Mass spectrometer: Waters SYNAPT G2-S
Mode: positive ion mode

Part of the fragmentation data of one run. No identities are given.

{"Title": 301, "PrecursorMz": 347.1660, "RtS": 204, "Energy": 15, "peaks": [[105.0159,398],[105.9947,601],[130.9959,440],[145.0760,774],[145.1022,601],[153.0737,419],[172.0797,881],[173.0688,430],[173.0786,483],[197.0981,419],[202.0162,430],[209.0028,419],[225.9766,505],[231.1161,999],[239.1795,397],[244.0851,398],[251.1519,537],[251.2685,537],[283.7469,526],[324.1953,408],[336.0943,408],[345.3018,462]]}

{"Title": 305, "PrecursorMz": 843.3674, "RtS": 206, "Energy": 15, "peaks": [[130.0631,190],[316.1711,162],[327.1258,109],[339.8489,117],[345.1215,194],[353.8867,113],[458.0026,113],[537.0665,133],[546.1921,101],[573.2968,194],[612.0004,121],[649.1658,101],[711.5446,125],[711.8043,125],[736.9905,146],[737.1182,162],[744.9813,138],[750.9383,105],[790.3578,105],[796.8038,105],[823.0511,129],[843.3724,999]]}

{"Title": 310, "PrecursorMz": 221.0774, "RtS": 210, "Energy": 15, "peaks": [[105.0701,357],[106.0645,710],[108.9942,476],[109.9739,356],[114.0318,357],[115.0075,357],[116.9496,404],[119.0185,714],[120.9562,785],[128.0649,452],[131.0477,380],[132.0447,639],[133.9097,547],[134.0985,642],[134.9742,547],[143.0828,428],[150.0377,404],[150.1293,999],[153.9173,476],[162.9728,595],[164.0715,666],[174.0218,380]]}

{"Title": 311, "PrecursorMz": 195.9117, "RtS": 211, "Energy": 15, "peaks": [[103.0410,613],[106.0666,431],[108.0580,863],[113.9627,999],[114.9633,340],[115.9602,409],[117.9357,863],[122.9475,681],[124.8963,431],[135.0782,318],[155.0622,431],[179.0843,340]]}

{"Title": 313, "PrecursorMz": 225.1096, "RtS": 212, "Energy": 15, "peaks": [[115.9466,863],[124.0079,576],[128.0621,525],[129.9411,356],[130.0748,610],[132.9025,404],[138.8791,353],[142.0793,830],[142.8408,762],[145.1634,504],[164.0605,437],[167.8042,779],[167.9180,693],[168.9931,339],[178.9657,406],[179.9735,898],[189.7881,372],[190.9852,508],[196.1023,356],[212.0883,999],[216.9956,762],[221.9878,610]]}

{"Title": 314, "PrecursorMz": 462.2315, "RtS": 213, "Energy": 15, "peaks": [[113.0235,67],[121.0315,75],[130.0851,111],[133.0984,74],[144.0987,72],[164.9684,132],[178.0465,106],[182.1172,90],[201.0203,88],[205.7572,90],[249.0993,88],[251.1317,77],[305.1468,85],[345.8095,88],[375.3947,77],[377.0754,129],[415.6629,124],[422.7711,88],[424.8536,88],[425.1446,70],[460.1451,95],[462.2339,999]]}

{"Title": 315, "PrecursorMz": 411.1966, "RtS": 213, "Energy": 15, "peaks": [[107.0841,250],[124.0186,293],[150.1369,241],[161.0213,294],[164.0689,293],[175.0874,500],[181.0464,401],[199.0217,241],[207.1739,321],[216.0117,250],[234.2021,277],[235.1681,999],[236.1688,268],[242.1496,259],[272.0341,303],[276.7417,259],[287.0190,277],[298.3661,303],[301.1132,303],[313.0783,250],[332.7072,241],[395.1595,250]]}

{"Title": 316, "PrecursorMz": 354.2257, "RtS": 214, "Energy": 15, "peaks": [[110.9766,999],[113.9789,465],[126.0081,494],[146.9993,555],[152.1092,645],[153.0018,375],[156.0005,450],[161.0983,360],[179.0395,375],[181.0188,390],[192.0480,450],[194.0847,435],[233.0853,540],[236.8375,375],[249.0980,405],[257.0084,375],[262.1091,510],[269.0410,390],[291.7083,420],[293.1975,615],[315.1284,615],[320.1981,375]]}

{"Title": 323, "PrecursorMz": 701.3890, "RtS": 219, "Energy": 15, "peaks": [[168.9128,261],[195.0330,292],[235.0921,307],[236.0500,292],[292.1624,307],[363.0446,999],[367.8776,430],[409.0121,323],[428.7802,292],[429.1531,353],[430.1494,261],[435.0905,353],[450.0833,277],[456.9390,353],[461.1009,292],[483.8982,277],[588.9880,476],[605.1318,323],[641.0951,307],[655.0021,446],[658.0937,277],[683.2365,323]]}

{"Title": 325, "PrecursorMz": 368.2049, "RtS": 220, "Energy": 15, "peaks": [[102.0493,154],[119.0853,999],[127.9382,154],[129.0694,161],[133.1772,263],[136.9346,182],[143.0879,232],[144.1025,377],[151.1008,164],[156.1793,150],[171.0820,168],[185.0458,154],[189.0918,954],[213.0450,164],[243.7542,150],[299.9200,164],[326.8412,159],[354.8914,159],[365.2332,159],[366.1776,159],[366.2865,227],[368.2048,487]]}

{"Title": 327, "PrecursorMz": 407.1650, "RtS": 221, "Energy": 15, "peaks": [[110.9770,587],[111.0677,769],[142.0659,391],[144.0936,461],[145.9676,405],[149.0973,699],[162.0104,377],[165.0537,545],[169.0650,489],[179.0686,545],[187.0132,419],[190.9960,461],[231.1373,999],[232.1405,503],[235.1642,391],[305.1575,573],[317.2592,545],[343.1065,391],[355.7435,447],[368.1341,391],[369.6635,489],[379.1783,685]]}

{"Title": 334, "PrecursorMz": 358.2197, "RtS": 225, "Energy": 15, "peaks": [[101.9854,329],[123.1156,516],[133.0258,366],[133.1040,326],[151.9933,433],[153.0379,465],[156.9592,416],[182.0880,316],[190.8760,316],[191.8257,396],[211.0571,350],[214.9778,416],[222.0397,516],[236.1690,366],[245.0079,416],[255.9475,366],[261.8555,350],[274.1119,333],[315.1147,483],[327.7239,366],[331.0508,333],[358.2238,999]]}

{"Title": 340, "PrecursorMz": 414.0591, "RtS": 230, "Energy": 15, "peaks": [[120.0902,999],[131.0478,722],[156.9888,461],[159.0777,430],[159.9940,415],[160.1580,599],[165.1632,507],[166.0844,599],[169.9818,554],[184.0008,523],[199.0765,599],[203.0836,661],[214.0966,492],[241.1745,569],[241.9761,523],[282.1058,400],[283.9245,446],[295.9943,615],[339.0475,461],[358.1687,400],[396.1682,446],[398.1284,676]]}

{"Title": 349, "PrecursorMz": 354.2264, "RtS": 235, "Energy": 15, "peaks": [[116.0326,329],[133.1007,999],[157.1011,375],[166.8880,352],[195.2452,340],[198.0261,397],[201.9696,340],[202.1311,340],[204.8723,500],[207.2297,624],[251.9356,409],[275.8217,454],[281.7950,420],[293.0781,545],[306.1630,378],[312.8890,431],[318.7374,352],[332.9184,409],[336.2152,568],[337.1434,601],[349.2318,329],[354.2241,715]]}

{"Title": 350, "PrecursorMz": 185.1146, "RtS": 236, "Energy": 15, "peaks": [[100.9346,405],[114.9893,621],[115.0529,540],[127.8914,529],[128.0127,648],[128.0596,567],[143.9189,405],[153.0980,999],[154.0248,810],[163.9905,486],[169.1636,509]]}

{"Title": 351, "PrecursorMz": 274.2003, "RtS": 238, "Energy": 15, "peaks": [[123.0460,165],[127.9358,69],[132.9058,167],[133.9120,78],[135.9609,76],[139.0449,76],[147.9800,64],[148.0494,105],[150.9068,99],[151.9251,69],[153.0180,999],[153.0704,85],[154.0220,96],[155.0200,139],[160.0927,78],[169.0512,137],[174.8791,76],[181.8866,66],[184.8731,64],[193.9131,96],[195.9090,82],[217.0150,60]]}

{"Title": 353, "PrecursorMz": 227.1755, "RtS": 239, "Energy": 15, "peaks": [[101.9696,363],[102.0241,254],[120.0807,304],[132.9014,999],[134.9004,708],[142.9886,563],[145.0160,418],[146.0746,291],[147.0682,763],[149.9034,309],[152.9822,272],[163.0241,345],[166.0526,254],[190.9310,381]]}

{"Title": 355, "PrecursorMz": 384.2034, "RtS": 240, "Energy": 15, "peaks": [[105.0697,250],[125.8746,224],[128.8968,230],[157.9818,224],[161.0953,346],[168.0785,333],[175.9586,243],[236.8565,301],[237.0525,314],[244.9082,378],[288.1568,282],[288.9587,250],[304.6926,243],[310.9119,237],[321.9625,288],[323.8542,269],[350.7329,307],[361.6668,320],[370.7237,269],[373.3517,314],[375.9671,230],[384.2032,999]]}

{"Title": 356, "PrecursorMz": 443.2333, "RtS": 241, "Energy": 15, "peaks": [[113.0601,267],[117.9920,260],[145.0197,330],[149.0014,417],[161.0954,252],[162.0993,401],[170.0628,220],[174.0886,220],[183.1183,252],[185.0922,228],[203.1042,267],[207.1465,299],[227.0593,228],[229.0977,260],[279.0652,393],[312.9344,613],[340.8303,260],[408.3627,252],[423.2401,299],[425.1530,236],[429.7121,480],[443.2306,999]]}

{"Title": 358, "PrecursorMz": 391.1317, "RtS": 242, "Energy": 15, "peaks": [[121.0286,276],[135.0827,255],[147.0096,255],[149.0225,999],[168.9796,457],[182.1409,234],[189.0913,298],[208.1639,213],[218.8223,393],[236.1019,340],[239.0202,287],[239.9408,234],[259.8929,244],[261.8379,213],[275.9992,244],[297.8922,372],[300.1054,276],[323.0422,383],[323.3460,319],[357.0672,351],[372.2016,340],[374.1846,372]]}

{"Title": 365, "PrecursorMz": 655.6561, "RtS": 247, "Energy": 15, "peaks": [[137.0262,307],[141.1012,351],[157.1068,340],[215.1029,373],[231.1065,318],[274.0071,329],[282.9756,351],[297.9777,495],[313.0334,329],[328.0450,274],[335.6598,417],[343.7728,351],[345.1611,329],[350.0522,340],[379.0204,329],[400.9462,428],[423.0693,406],[426.0800,329],[468.0719,571],[470.0759,637],[501.0484,999],[639.6509,834]]}

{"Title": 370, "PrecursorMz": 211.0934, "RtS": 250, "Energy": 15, "peaks": [[117.0717,203],[122.9705,189],[131.9334,351],[137.9270,999],[139.9727,270],[140.9576,297],[141.0701,203],[147.9122,378],[152.9028,377],[154.0796,203],[191.0615,216],[197.8383,351]]}

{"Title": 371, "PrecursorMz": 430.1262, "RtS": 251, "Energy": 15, "peaks": [[119.0830,999],[126.9687,682],[174.9803,481],[179.1094,426],[191.1001,759],[214.9866,500],[224.9822,537],[231.8512,721],[249.0428,796],[254.0876,684],[257.1183,740],[267.8070,592],[297.0504,426],[298.9112,592],[311.0120,684],[321.0726,426],[345.1019,481],[351.8282,592],[386.1708,426],[396.0961,833],[399.1759,999],[414.0618,518]]}

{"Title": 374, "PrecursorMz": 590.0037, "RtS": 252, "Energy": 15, "peaks": [[120.0806,574],[144.0753,613],[211.1093,617],[266.2721,808],[272.7576,659],[277.2544,808],[280.9032,595],[283.2429,701],[298.1515,638],[382.7124,680],[406.3619,744],[416.3509,701],[446.8940,786],[484.8989,617],[487.7377,680],[501.1980,595],[523.2686,638],[525.2502,638],[574.0813,659],[583.9998,999],[584.3459,595],[586.5939,595]]}

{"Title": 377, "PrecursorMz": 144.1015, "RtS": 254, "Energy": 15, "peaks": [[144.1032,999]]}

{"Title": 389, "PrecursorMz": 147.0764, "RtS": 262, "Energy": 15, "peaks": [[103.0533,580],[109.0277,774],[119.0841,516],[131.0468,999]]}

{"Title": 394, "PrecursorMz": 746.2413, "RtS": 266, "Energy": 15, "peaks": [[135.1189,544],[190.0441,920],[207.0450,530],[225.0601,600],[243.0688,460],[249.0609,711],[250.0647,865],[267.0692,532],[272.9555,502],[278.0624,753],[282.9174,502],[284.0683,739],[292.0730,502],[364.1671,586],[388.4671,656],[400.0843,658],[403.0836,599],[403.0938,999],[454.5008,641],[516.1830,683],[555.1932,614],[601.1651,767]]}

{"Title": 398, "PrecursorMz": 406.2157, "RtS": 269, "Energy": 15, "peaks": [[145.0319,271],[158.9144,346],[175.1481,290],[217.1584,318],[230.1049,374],[233.1176,328],[233.1522,853],[233.1563,416],[241.1916,421],[243.1403,290],[247.9795,337],[254.9996,356],[275.0573,281],[283.8061,271],[287.1972,290],[316.2022,346],[337.8298,290],[341.7820,280],[352.0237,430],[362.8774,580],[369.7875,300],[406.2188,999]]}

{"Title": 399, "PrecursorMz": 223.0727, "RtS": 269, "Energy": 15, "peaks": [[122.0597,500],[122.9093,365],[123.0579,384],[124.8951,307],[125.8900,319],[135.9003,288],[137.9663,460],[140.9627,999],[147.0081,500],[147.9091,288],[149.9061,288],[152.9028,460],[154.9663,480],[171.0464,423],[208.9459,380],[209.8187,442]]}

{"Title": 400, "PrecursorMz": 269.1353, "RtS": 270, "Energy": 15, "peaks": [[109.9812,294],[110.9785,353],[115.0521,294],[133.0638,550],[134.1062,746],[135.0473,628],[137.0615,530],[147.1186,334],[153.0921,999],[158.0642,431],[158.0889,432],[159.0787,491],[166.9378,294],[167.9124,327],[172.8633,314],[196.0845,373],[208.9945,334],[209.8732,393],[210.1038,389],[226.1345,334],[233.1277,726],[251.8907,569]]}

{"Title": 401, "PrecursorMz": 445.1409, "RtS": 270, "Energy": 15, "peaks": [[117.0691,999],[123.0115,690],[127.9582,545],[128.0612,490],[141.0711,563],[153.0576,581],[163.0400,636],[165.0584,436],[169.0544,690],[187.0111,509],[189.0436,545],[195.0429,818],[209.0776,436],[219.1133,490],[269.1058,636],[273.0981,546],[291.1127,545],[309.0044,509],[324.7590,563],[343.1973,581],[344.2581,454],[349.1257,509]]}

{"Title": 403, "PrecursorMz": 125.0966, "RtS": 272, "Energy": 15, "peaks": [[102.9784,908],[104.9399,999],[110.9179,681],[114.8946,681]]}

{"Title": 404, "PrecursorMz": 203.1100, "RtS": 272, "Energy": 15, "peaks": [[107.0838,476],[116.9917,999],[118.0504,357],[134.9435,441],[137.0618,357],[147.1250,619],[159.0661,376],[159.0758,785],[177.0877,476],[191.8381,928]]}

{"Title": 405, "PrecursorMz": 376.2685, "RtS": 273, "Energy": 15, "peaks": [[107.0481,528],[126.0105,372],[132.0799,588],[141.0717,431],[149.9049,372],[154.0635,411],[157.1011,646],[161.9845,450],[163.1115,470],[163.9794,568],[187.0222,450],[202.9990,392],[203.9882,568],[219.0202,372],[227.9659,450],[259.8085,979],[277.0472,999],[284.2786,450],[312.0453,607],[330.2601,450],[336.0201,411],[376.2681,666]]}

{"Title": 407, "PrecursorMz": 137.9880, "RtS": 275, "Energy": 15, "peaks": [[124.0760,999]]}

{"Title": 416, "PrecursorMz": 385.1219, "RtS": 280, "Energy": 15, "peaks": [[109.1043,855],[111.8910,608],[112.9220,612],[128.0620,669],[133.0638,652],[163.0019,754],[181.0334,530],[195.1180,530],[206.0778,632],[207.0996,999],[233.9024,571],[238.0317,754],[264.9244,795],[265.1252,734],[278.7668,652],[279.1245,693],[289.0742,958],[324.4026,816],[325.1213,816],[335.0329,530],[339.8361,877],[351.8720,632]]}

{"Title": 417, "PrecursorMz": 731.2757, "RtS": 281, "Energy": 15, "peaks": [[121.0656,104],[127.0894,89],[269.1038,414],[281.1035,209],[297.0631,76],[297.0965,181],[297.1060,99],[325.0894,89],[385.1142,999],[386.1156,431],[391.1324,89],[441.1061,163],[471.1148,143],[555.2271,96],[555.2494,582],[556.2484,171],[561.1359,102],[561.1511,147],[577.6895,82],[713.2707,204],[731.2727,631],[731.2843,332]]}

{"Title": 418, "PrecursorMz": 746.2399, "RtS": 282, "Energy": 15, "peaks": [[135.1181,382],[173.0918,693],[206.0398,999],[209.0473,601],[250.0431,545],[266.0571,851],[271.1574,409],[280.0735,397],[292.0727,471],[296.0656,488],[297.0779,613],[302.9745,590],[310.0876,386],[325.0682,578],[353.0897,465],[403.0887,409],[431.8928,738],[610.6825,511],[613.1062,522],[625.8709,409],[634.1563,511],[746.2488,545]]}

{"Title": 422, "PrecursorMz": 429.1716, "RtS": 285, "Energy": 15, "peaks": [[120.0823,116],[136.9191,112],[158.0591,135],[162.9938,204],[179.0700,127],[197.0858,123],[206.0793,208],[215.0919,227],[251.8505,123],[251.8871,112],[253.1383,162],[255.1529,139],[262.9707,150],[289.3360,135],[302.1609,131],[304.0801,999],[305.0818,166],[306.0897,390],[351.0214,174],[362.1493,166],[375.4046,162],[387.0404,139]]}

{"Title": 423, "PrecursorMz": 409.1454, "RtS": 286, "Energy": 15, "peaks": [[121.0526,286],[170.0118,321],[180.0465,286],[198.0719,369],[205.0328,596],[213.1251,381],[217.1566,381],[233.1117,999],[233.1173,918],[234.1176,977],[235.1122,726],[235.1307,357],[257.9693,310],[264.9435,321],[269.8050,310],[276.0102,396],[280.9773,572],[289.0701,381],[298.0367,310],[324.9761,286],[366.1985,310],[369.0324,369]]}

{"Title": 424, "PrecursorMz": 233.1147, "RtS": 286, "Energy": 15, "peaks": [[104.9588,126],[105.0330,150],[121.0647,126],[121.1006,283],[122.0690,150],[129.0715,134],[132.9020,999],[133.8970,140],[133.9121,165],[133.9817,205],[136.8951,173],[141.0696,157],[146.0957,142],[148.9187,125],[149.9060,134],[150.9174,330],[175.0764,425],[175.9085,181],[177.9007,157],[191.0753,150],[196.1222,299],[220.0680,268]]}

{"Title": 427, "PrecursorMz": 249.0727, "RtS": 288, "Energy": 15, "peaks": [[120.0810,543],[130.9545,212],[132.0849,228],[132.9011,491],[132.9079,465],[133.9119,486],[143.0828,396],[148.8228,255],[149.0616,223],[149.9068,999],[150.9150,255],[151.9239,261],[154.9663,212],[158.9252,244],[160.1224,190],[161.0608,619],[167.9163,643],[180.9246,201],[182.0596,212],[185.9268,288],[208.0842,201],[236.8866,185]]}

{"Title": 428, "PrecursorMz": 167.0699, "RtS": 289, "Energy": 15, "peaks": [[108.0581,247],[110.0329,138],[115.0562,124],[120.0791,109],[121.0644,999],[121.0690,300],[122.0718,131]]}

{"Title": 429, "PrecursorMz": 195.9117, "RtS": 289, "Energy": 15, "peaks": [[110.9624,450],[113.9625,999],[118.9144,375],[121.0626,761],[121.0667,476],[127.0248,500],[138.9639,524],[139.0414,394],[140.0507,774],[140.0653,475],[144.1037,674],[156.9604,724],[176.1676,375],[188.1379,500]]}

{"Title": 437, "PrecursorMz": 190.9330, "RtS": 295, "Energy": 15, "peaks": [[105.0722,999],[107.0476,500],[107.9589,380],[112.9216,380],[114.9999,300],[129.9229,739],[131.9601,300],[132.9024,516],[134.8950,420],[136.0839,480],[147.0415,460],[148.9896,420],[152.0606,360],[163.0783,460]]}

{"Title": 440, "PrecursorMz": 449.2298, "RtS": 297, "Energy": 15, "peaks": [[123.0423,71],[123.0465,104],[125.0967,89],[127.0558,30],[130.0488,60],[138.0903,124],[140.1074,42],[141.0741,68],[158.1010,37],[185.0457,31],[205.9709,32],[206.1027,40],[228.1266,40],[234.1831,33],[246.1153,38],[276.1585,999],[277.1598,35],[302.1399,35],[320.1887,41],[449.2308,392]]}

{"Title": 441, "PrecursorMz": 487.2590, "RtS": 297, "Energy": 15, "peaks": [[123.0826,24],[129.0678,19],[151.0724,49],[152.0121,24],[174.8866,30],[179.9792,20],[184.0483,33],[213.0307,16],[229.1229,24],[261.0496,23],[264.0801,18],[284.1243,19],[302.0848,24],[313.1585,18],[320.1312,18],[332.9947,19],[382.7762,18],[389.2171,19],[391.0910,30],[394.7733,24],[427.2348,30],[487.2581,999]]}

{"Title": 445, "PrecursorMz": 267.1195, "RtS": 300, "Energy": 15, "peaks": [[100.9024,182],[103.0520,197],[111.0108,386],[133.0510,234],[134.9019,174],[145.0475,159],[148.9221,280],[149.9095,182],[152.8351,189],[170.0988,250],[179.0328,386],[187.0639,189],[192.9062,197],[198.8672,265],[221.1098,227],[226.0278,235],[229.0524,379],[229.8884,166],[249.8229,379],[253.1409,348],[262.8323,212],[267.1194,999]]}

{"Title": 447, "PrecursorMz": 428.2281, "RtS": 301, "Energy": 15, "peaks": [[102.0468,18],[109.0540,20],[121.1020,22],[135.0776,28],[145.0093,33],[148.9900,18],[177.0231,20],[180.0970,29],[182.1053,20],[185.0368,27],[208.9172,20],[235.0408,35],[251.1645,27],[256.7437,25],[288.0929,23],[292.0707,20],[296.9485,20],[307.9953,23],[313.3404,22],[391.1163,35],[391.1295,22],[428.2289,999]]}

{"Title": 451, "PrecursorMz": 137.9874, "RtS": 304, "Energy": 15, "peaks": [[100.8023,322],[101.1827,660],[107.3343,474],[108.4640,322],[111.2380,322],[120.2603,558],[125.8682,339],[127.6712,999],[129.0753,373],[130.0381,471],[130.6893,267],[133.1822,558],[136.3333,265]]}

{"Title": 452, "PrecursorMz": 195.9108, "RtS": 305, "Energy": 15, "peaks": [[104.9607,300],[115.9614,440],[120.0499,400],[120.9923,357],[128.0640,999],[139.8669,420],[152.0697,460],[156.9599,440],[168.0779,280],[182.7990,480],[183.8674,320],[185.1181,300]]}

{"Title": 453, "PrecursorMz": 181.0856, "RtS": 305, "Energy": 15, "peaks": [[109.0974,661],[113.9641,411],[120.0794,274],[121.0871,705],[122.8312,999],[135.0090,294],[135.0691,313],[138.9630,294],[148.1105,333]]}

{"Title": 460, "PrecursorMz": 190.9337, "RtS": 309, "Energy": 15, "peaks": [[107.0502,999],[132.9011,424],[147.0812,939],[161.0926,454]]}

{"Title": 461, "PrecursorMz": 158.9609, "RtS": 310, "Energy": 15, "peaks": [[141.0692,999],[146.0636,395]]}

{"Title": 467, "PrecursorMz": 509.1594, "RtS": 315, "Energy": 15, "peaks": [[140.0652,534],[182.9498,547],[191.0213,465],[208.1126,287],[220.9605,274],[228.0616,274],[249.1060,643],[275.7970,410],[296.1234,394],[297.1212,602],[303.0677,452],[316.2213,301],[333.1298,698],[343.3057,315],[353.1668,301],[353.8501,588],[357.2249,287],[361.1348,315],[429.9725,329],[459.8448,506],[465.8586,999],[509.1620,301]]}

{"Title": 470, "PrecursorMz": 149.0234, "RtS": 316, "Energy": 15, "peaks": [[105.0349,439],[121.0305,658],[140.6581,999],[141.8489,512],[146.5199,439]]}

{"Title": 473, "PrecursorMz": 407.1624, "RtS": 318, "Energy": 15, "peaks": [[111.0809,548],[160.0761,403],[166.0986,516],[175.1451,419],[205.0238,564],[213.0890,387],[223.9562,354],[224.0287,660],[231.1004,774],[231.1430,419],[233.1150,322],[235.1339,644],[235.1661,999],[251.7977,902],[258.8439,322],[263.8102,338],[276.0674,709],[287.1708,370],[287.7851,403],[290.1776,322],[316.3130,693],[392.2110,435]]}

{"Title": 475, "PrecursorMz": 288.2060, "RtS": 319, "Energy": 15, "peaks": [[119.0878,549],[132.9957,464],[134.0217,999],[145.1058,799],[157.8965,499],[157.9477,416],[186.0431,516],[190.8928,666],[192.1861,466],[204.1136,682],[208.8511,416],[212.7978,483],[213.8436,632],[221.9947,599],[227.1400,433],[228.1589,500],[242.2564,732],[264.3128,516],[265.1099,500],[273.2369,549],[273.7994,483],[275.9837,632]]}

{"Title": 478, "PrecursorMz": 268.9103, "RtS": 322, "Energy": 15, "peaks": [[105.0016,414],[107.0511,414],[115.0547,431],[116.0610,634],[145.0623,366],[148.9218,487],[150.9234,487],[156.0589,999],[169.0736,682],[175.0770,390],[182.9350,407],[187.8820,609],[198.9279,439],[199.0759,779],[201.1449,536],[209.0923,804],[210.8797,536],[210.9184,512],[213.0371,950],[219.9376,536]]}

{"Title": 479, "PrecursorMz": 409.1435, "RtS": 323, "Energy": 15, "peaks": [[110.0588,373],[113.9634,440],[136.0415,240],[166.0166,999],[173.8575,360],[207.9848,346],[211.8504,546],[217.1498,306],[218.9747,426],[219.0155,413],[224.0053,280],[232.9895,306],[233.1142,413],[233.9986,466],[235.1280,573],[250.0275,320],[267.0491,599],[285.7906,586],[289.0515,346],[305.0084,266],[311.2778,306],[326.8076,320]]}

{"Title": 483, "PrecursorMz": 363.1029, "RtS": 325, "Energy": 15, "peaks": [[121.0646,452],[136.0730,415],[151.0707,396],[153.0252,659],[170.0824,622],[170.1091,659],[171.8575,659],[181.0872,698],[192.9819,999],[205.1077,490],[212.0055,415],[219.8534,452],[242.8720,528],[243.0413,528],[279.0695,452],[281.0700,754],[314.1338,547],[321.0642,528],[323.1137,434],[327.1967,396],[327.3535,547],[359.3965,811]]}

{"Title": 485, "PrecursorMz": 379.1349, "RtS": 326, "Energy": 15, "peaks": [[112.9236,577],[128.0638,423],[142.9390,651],[147.1209,403],[153.0269,461],[170.0632,442],[177.1039,519],[183.8496,557],[188.1226,403],[214.8342,538],[220.0810,461],[241.8863,807],[249.8378,711],[249.9621,999],[262.8218,440],[264.9876,423],[298.8081,480],[304.9949,538],[312.3583,423],[338.1588,423],[375.8385,423],[379.1333,730]]}

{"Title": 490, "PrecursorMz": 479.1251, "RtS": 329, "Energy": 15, "peaks": [[119.0197,111],[140.9886,238],[153.0219,172],[156.0973,187],[170.0627,172],[214.0385,117],[231.1732,238],[247.0618,127],[265.8016,117],[284.7938,117],[303.0924,999],[304.0670,111],[304.1856,122],[330.9171,213],[337.0553,152],[338.0797,117],[345.1075,198],[355.8051,132],[375.1227,208],[381.4691,182],[391.1077,167],[479.1267,177]]}
